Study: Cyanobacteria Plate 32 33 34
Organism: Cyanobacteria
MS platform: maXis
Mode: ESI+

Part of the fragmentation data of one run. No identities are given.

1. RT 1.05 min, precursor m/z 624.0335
M/Z & RA \\
331.9521 & 4 \\
393.9697 & 5 \\
415.9756 & 4 \\
455.9865 & 5 \\
475.9960 & 6 \\
477.9885 & 7 \\
540.0031 & 17 \\
558.0149 & 8 \\
622.0289 & 100 \\

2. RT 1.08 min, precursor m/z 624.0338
M/Z & RA \\
331.9516 & 4 \\
393.9726 & 8 \\
413.9755 & 4 \\
415.9712 & 5 \\
455.9869 & 4 \\
475.9923 & 5 \\
477.9888 & 9 \\
540.0074 & 12 \\
558.0129 & 6 \\
622.0291 & 100 \\

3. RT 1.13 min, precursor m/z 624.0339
M/Z & RA \\
331.9531 & 5 \\
393.9699 & 5 \\
413.9760 & 5 \\
475.9902 & 8 \\
477.9880 & 6 \\
540.0053 & 16 \\
558.0169 & 6 \\
622.0285 & 100 \\

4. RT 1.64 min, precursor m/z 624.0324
M/Z & RA \\
331.9510 & 4 \\
393.9711 & 5 \\
413.9769 & 4 \\
455.9850 & 4 \\
475.9919 & 5 \\
477.9885 & 8 \\
540.0063 & 10 \\
622.0286 & 100 \\

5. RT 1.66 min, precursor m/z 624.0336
M/Z & RA \\
289.9415 & 4 \\
331.9540 & 6 \\
393.9695 & 5 \\
455.9850 & 7 \\
475.9962 & 5 \\
477.9904 & 7 \\
540.0016 & 11 \\
558.0168 & 6 \\
622.0283 & 100 \\

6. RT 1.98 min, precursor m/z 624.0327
M/Z & RA \\
331.9537 & 4 \\
393.9707 & 7 \\
475.9910 & 6 \\
477.9904 & 5 \\
540.0044 & 12 \\
541.0042 & 4 \\
558.0159 & 6 \\
622.0289 & 100 \\

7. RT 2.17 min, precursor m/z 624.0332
M/Z & RA \\
331.9539 & 5 \\
475.9961 & 6 \\
477.9877 & 4 \\
540.0049 & 10 \\
622.0291 & 100 \\

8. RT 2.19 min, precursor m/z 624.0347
M/Z & RA \\
393.9700 & 8 \\
413.9757 & 4 \\
455.9879 & 5 \\
475.9931 & 5 \\
477.9911 & 7 \\
540.0046 & 11 \\
558.0149 & 5 \\
622.0284 & 100 \\

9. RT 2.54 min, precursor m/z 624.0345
M/Z & RA \\
289.9423 & 4 \\
331.9520 & 7 \\
413.9754 & 5 \\
415.9680 & 4 \\
455.9882 & 5 \\
475.9924 & 7 \\
477.9888 & 8 \\
540.0071 & 13 \\
558.0131 & 8 \\
622.0291 & 100 \\

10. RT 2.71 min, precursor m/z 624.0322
M/Z & RA \\
393.9691 & 6 \\
413.9732 & 6 \\
455.9902 & 5 \\
475.9914 & 6 \\
477.9882 & 6 \\
540.0056 & 11 \\
558.0150 & 5 \\
622.0283 & 100 \\
624.0304 & 5 \\

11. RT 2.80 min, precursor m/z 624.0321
M/Z & RA \\
331.9548 & 5 \\
393.9695 & 7 \\
415.9752 & 4 \\
477.9909 & 6 \\
540.0072 & 10 \\
558.0168 & 6 \\
622.0290 & 100 \\

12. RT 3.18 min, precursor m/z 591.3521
M/Z & RA \\
114.0912 & 30 \\
115.0969 & 8 \\
142.0864 & 100 \\
143.0925 & 8 \\
162.0905 & 4 \\
190.0862 & 6 \\
227.1743 & 29 \\
228.1779 & 7 \\
591.3491 & 9 \\

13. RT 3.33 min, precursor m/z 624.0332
M/Z & RA \\
331.9552 & 5 \\
393.9695 & 6 \\
413.9743 & 6 \\
475.9906 & 5 \\
477.9899 & 6 \\
540.0060 & 11 \\
558.0173 & 8 \\
622.0281 & 100 \\

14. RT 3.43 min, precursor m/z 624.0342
M/Z & RA \\
393.9697 & 6 \\
455.9843 & 4 \\
475.9956 & 4 \\
477.9869 & 6 \\
540.0056 & 10 \\
558.0139 & 6 \\
622.0286 & 100 \\

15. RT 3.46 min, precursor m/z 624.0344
M/Z & RA \\
351.9561 & 8 \\
393.9734 & 5 \\
413.9742 & 6 \\
455.9841 & 6 \\
475.9928 & 5 \\
477.9860 & 7 \\
540.0047 & 15 \\
622.0288 & 100 \\

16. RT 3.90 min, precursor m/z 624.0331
M/Z & RA \\
289.9420 & 4 \\
331.9517 & 4 \\
393.9695 & 6 \\
477.9934 & 5 \\
540.0033 & 15 \\
558.0181 & 7 \\
622.0277 & 100 \\

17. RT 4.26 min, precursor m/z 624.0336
M/Z & RA \\
331.9539 & 5 \\
393.9698 & 7 \\
415.9706 & 5 \\
475.9928 & 6 \\
477.9900 & 5 \\
540.0075 & 14 \\
622.0296 & 100 \\

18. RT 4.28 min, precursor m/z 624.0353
M/Z & RA \\
393.9716 & 6 \\
413.9732 & 4 \\
475.9948 & 6 \\
477.9868 & 7 \\
540.0071 & 12 \\
622.0291 & 100 \\

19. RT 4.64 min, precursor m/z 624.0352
M/Z & RA \\
289.9422 & 4 \\
351.9602 & 5 \\
393.9690 & 6 \\
413.9755 & 4 \\
415.9688 & 4 \\
455.9871 & 5 \\
540.0062 & 12 \\
558.0186 & 4 \\
622.0283 & 100 \\
624.0270 & 6 \\

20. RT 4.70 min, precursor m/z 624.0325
M/Z & RA \\
351.9585 & 4 \\
393.9678 & 6 \\
413.9767 & 5 \\
455.9844 & 5 \\
475.9951 & 5 \\
477.9872 & 9 \\
540.0024 & 12 \\
541.0087 & 4 \\
558.0176 & 7 \\
622.0298 & 100 \\

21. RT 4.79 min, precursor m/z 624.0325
M/Z & RA \\
393.9695 & 8 \\
411.9835 & 4 \\
413.9755 & 4 \\
455.9894 & 4 \\
477.9858 & 10 \\
540.0054 & 18 \\
558.0124 & 5 \\
622.0289 & 100 \\
622.1570 & 4 \\
624.0352 & 4 \\

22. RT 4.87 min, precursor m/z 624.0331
M/Z & RA \\
331.9545 & 6 \\
351.9581 & 5 \\
393.9707 & 4 \\
413.9779 & 4 \\
455.9865 & 5 \\
475.9925 & 8 \\
477.9869 & 5 \\
540.0045 & 13 \\
558.0192 & 5 \\
622.0293 & 100 \\

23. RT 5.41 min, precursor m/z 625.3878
M/Z & RA \\
231.1033 & 12 \\
293.2064 & 10 \\
357.2008 & 19 \\
393.9687 & 10 \\
477.9837 & 10 \\
540.0022 & 14 \\
558.0170 & 10 \\
622.0297 & 100 \\
623.0309 & 53 \\
625.3900 & 8 \\

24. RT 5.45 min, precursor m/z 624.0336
M/Z & RA \\
475.9931 & 6 \\
477.9902 & 5 \\
540.0054 & 12 \\
558.0158 & 6 \\
622.0275 & 100 \\

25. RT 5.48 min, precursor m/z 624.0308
M/Z & RA \\
455.9887 & 5 \\
477.9881 & 6 \\
540.0078 & 12 \\
558.0186 & 5 \\
622.0292 & 100 \\

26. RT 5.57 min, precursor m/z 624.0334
M/Z & RA \\
289.9469 & 5 \\
351.9564 & 5 \\
393.9697 & 11 \\
413.9778 & 7 \\
415.9705 & 6 \\
475.9914 & 8 \\
477.9873 & 8 \\
540.0057 & 17 \\
558.0120 & 9 \\
622.0283 & 100 \\

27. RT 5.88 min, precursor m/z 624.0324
M/Z & RA \\
269.9383 & 4 \\
289.9449 & 6 \\
351.9590 & 4 \\
393.9700 & 4 \\
413.9758 & 6 \\
455.9826 & 7 \\
477.9900 & 6 \\
540.0067 & 11 \\
622.0294 & 100 \\
624.0307 & 5 \\

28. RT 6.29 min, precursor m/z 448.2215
M/Z & RA \\
163.0754 & 2 \\
288.1856 & 2 \\
448.2224 & 100 \\

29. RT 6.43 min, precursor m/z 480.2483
M/Z & RA \\
180.0984 & 6 \\
231.1041 & 7 \\
250.1821 & 11 \\
412.2506 & 5 \\
480.2473 & 100 \\

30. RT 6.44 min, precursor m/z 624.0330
M/Z & RA \\
351.9622 & 8 \\
393.9716 & 10 \\
413.9752 & 4 \\
455.9856 & 9 \\
475.9967 & 5 \\
477.9901 & 10 \\
540.0053 & 14 \\
558.0168 & 4 \\
622.0298 & 100 \\
624.0331 & 5 \\

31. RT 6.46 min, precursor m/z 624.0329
M/Z & RA \\
477.9865 & 10 \\
540.0016 & 5 \\
558.0202 & 6 \\
622.0295 & 100 \\

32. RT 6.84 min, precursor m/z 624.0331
M/Z & RA \\
289.9430 & 4 \\
351.9594 & 4 \\
413.9746 & 7 \\
475.9962 & 5 \\
477.9861 & 4 \\
540.0064 & 10 \\
622.0283 & 100 \\

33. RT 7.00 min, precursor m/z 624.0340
M/Z & RA \\
413.9753 & 5 \\
415.9751 & 4 \\
477.9878 & 6 \\
540.0074 & 15 \\
558.0189 & 6 \\
622.0289 & 100 \\

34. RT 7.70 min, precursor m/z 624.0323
M/Z & RA \\
351.9562 & 4 \\
393.9715 & 4 \\
475.9882 & 5 \\
477.9904 & 6 \\
540.0076 & 12 \\
622.0292 & 100 \\

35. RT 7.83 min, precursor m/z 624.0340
M/Z & RA \\
393.9697 & 4 \\
413.9795 & 4 \\
475.9966 & 5 \\
477.9855 & 5 \\
540.0071 & 10 \\
558.0148 & 6 \\
622.0299 & 100 \\

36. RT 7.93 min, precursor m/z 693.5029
M/Z & RA \\
339.2254 & 11 \\
369.2373 & 100 \\
370.2408 & 18 \\
371.2449 & 5 \\

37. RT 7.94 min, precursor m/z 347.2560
M/Z & RA \\
315.2275 & 42 \\
316.2348 & 7 \\
347.2547 & 100 \\

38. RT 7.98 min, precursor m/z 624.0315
M/Z & RA \\
289.9455 & 4 \\
331.9566 & 6 \\
393.9720 & 6 \\
413.9771 & 5 \\
475.9925 & 8 \\
477.9899 & 6 \\
540.0082 & 12 \\
558.0145 & 6 \\
622.0301 & 100 \\
624.0335 & 7 \\

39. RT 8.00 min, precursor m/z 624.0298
M/Z & RA \\
393.9721 & 11 \\
413.9722 & 7 \\
455.9882 & 11 \\
457.9828 & 5 \\
475.9969 & 5 \\
477.9907 & 8 \\
540.0055 & 11 \\
558.0215 & 8 \\
622.0295 & 100 \\
624.0353 & 5 \\

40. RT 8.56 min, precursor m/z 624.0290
M/Z & RA \\
475.9939 & 5 \\
477.9869 & 4 \\
540.0056 & 11 \\
622.0295 & 100 \\

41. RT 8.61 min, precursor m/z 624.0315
M/Z & RA \\
331.9539 & 7 \\
393.9714 & 7 \\
413.9828 & 5 \\
415.9716 & 6 \\
455.9893 & 6 \\
475.9965 & 6 \\
477.9872 & 7 \\
540.0031 & 13 \\
558.0170 & 8 \\
622.0298 & 100 \\

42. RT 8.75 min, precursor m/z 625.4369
M/Z & RA \\
456.9929 & 7 \\
475.9972 & 9 \\
477.9872 & 9 \\
478.9907 & 7 \\
540.0063 & 12 \\
541.0032 & 12 \\
558.0163 & 9 \\
622.0284 & 100 \\
623.0305 & 28 \\
623.2783 & 7 \\

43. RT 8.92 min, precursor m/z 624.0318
M/Z & RA \\
311.9449 & 5 \\
351.9590 & 6 \\
373.9682 & 6 \\
413.9745 & 5 \\
455.9861 & 5 \\
475.9893 & 9 \\
477.9879 & 5 \\
540.0050 & 15 \\
622.0291 & 100 \\
622.1124 & 6 \\

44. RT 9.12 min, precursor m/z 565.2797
M/Z & RA \\
393.2037 & 8 \\
407.2240 & 12 \\
450.2234 & 8 \\
477.2203 & 9 \\
478.2227 & 8 \\
515.2405 & 9 \\
521.2115 & 7 \\
547.2627 & 15 \\
550.2606 & 7 \\
565.2800 & 100 \\

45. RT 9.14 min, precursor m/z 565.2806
M/Z & RA \\
450.1907 & 10 \\
461.1988 & 6 \\
461.2296 & 10 \\
463.2022 & 7 \\
477.2265 & 13 \\
478.2303 & 7 \\
487.2447 & 7 \\
515.2415 & 13 \\
537.2838 & 11 \\
565.2791 & 100 \\

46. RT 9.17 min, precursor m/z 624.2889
M/Z & RA \\
413.9735 & 6 \\
421.2348 & 7 \\
477.9858 & 10 \\
540.0046 & 18 \\
541.0042 & 7 \\
545.2549 & 7 \\
546.2532 & 7 \\
605.2763 & 7 \\
622.0282 & 100 \\
624.2903 & 20 \\

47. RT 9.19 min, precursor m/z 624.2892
M/Z & RA \\
274.9309 & 6 \\
289.9502 & 7 \\
393.9711 & 12 \\
395.9660 & 6 \\
415.9756 & 5 \\
475.9946 & 7 \\
477.9875 & 10 \\
540.0001 & 15 \\
545.2584 & 6 \\
622.0287 & 100 \\

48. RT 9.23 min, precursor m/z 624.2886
M/Z & RA \\
455.9832 & 9 \\
540.0022 & 17 \\
545.2536 & 45 \\
546.2573 & 15 \\
558.0123 & 11 \\
573.2484 & 10 \\
574.2498 & 10 \\
605.2778 & 9 \\
622.0266 & 100 \\
624.2853 & 40 \\

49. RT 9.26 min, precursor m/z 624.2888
M/Z & RA \\
477.9906 & 9 \\
486.2362 & 7 \\
540.0082 & 13 \\
545.2529 & 27 \\
546.2581 & 10 \\
573.2479 & 13 \\
574.2463 & 13 \\
605.2756 & 12 \\
622.0286 & 100 \\
624.2898 & 24 \\

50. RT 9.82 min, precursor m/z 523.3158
M/Z & RA \\
230.1033 & 6 \\
270.3117 & 6 \\
523.3155 & 100 \\

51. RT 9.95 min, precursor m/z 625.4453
M/Z & RA \\
172.1000 & 8 \\
254.0980 & 22 \\
331.9570 & 9 \\
393.9740 & 10 \\
562.2862 & 13 \\
622.0289 & 100 \\
622.3043 & 23 \\
623.0293 & 38 \\
623.3129 & 11 \\
625.4381 & 18 \\

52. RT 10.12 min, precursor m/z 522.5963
M/Z & RA \\
270.3186 & 10 \\
522.5971 & 100 \\

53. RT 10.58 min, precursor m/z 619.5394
M/Z & RA \\
206.9672 & 37 \\
329.9577 & 39 \\
351.9589 & 28 \\
352.9475 & 34 \\
373.9627 & 48 \\
393.9671 & 51 \\
475.9945 & 30 \\
477.9878 & 32 \\
540.0072 & 100 \\
558.0147 & 53 \\

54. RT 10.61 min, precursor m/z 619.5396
M/Z & RA \\
191.9610 & 41 \\
289.9394 & 62 \\
308.2063 & 43 \\
331.9642 & 79 \\
351.9626 & 88 \\
391.9814 & 32 \\
455.9825 & 52 \\
475.9886 & 100 \\
477.9925 & 58 \\
540.0051 & 48 \\

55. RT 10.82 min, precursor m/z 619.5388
M/Z & RA \\
289.9422 & 35 \\
331.9490 & 41 \\
393.9660 & 39 \\
413.9699 & 31 \\
455.9859 & 56 \\
457.9773 & 51 \\
475.9965 & 61 \\
495.2966 & 44 \\
540.0026 & 100 \\
558.0092 & 41 \\

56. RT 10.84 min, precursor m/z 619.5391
M/Z & RA \\
269.9351 & 48 \\
331.9616 & 46 \\
351.9580 & 54 \\
353.9535 & 72 \\
393.9712 & 74 \\
475.9954 & 100 \\
477.9871 & 36 \\
495.2793 & 54 \\
540.0057 & 51 \\
558.0141 & 98 \\

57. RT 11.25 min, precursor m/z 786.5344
M/Z & RA \\
123.0915 & 13 \\
124.0876 & 100 \\
125.0839 & 20 \\
126.0708 & 6 \\
551.3270 & 5 \\
663.4468 & 9 \\

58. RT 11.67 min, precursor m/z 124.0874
M/Z & RA \\
95.0614 & 5 \\
124.0877 & 100 \\

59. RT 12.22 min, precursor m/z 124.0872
M/Z & RA \\
123.0919 & 43 \\
124.0870 & 100 \\
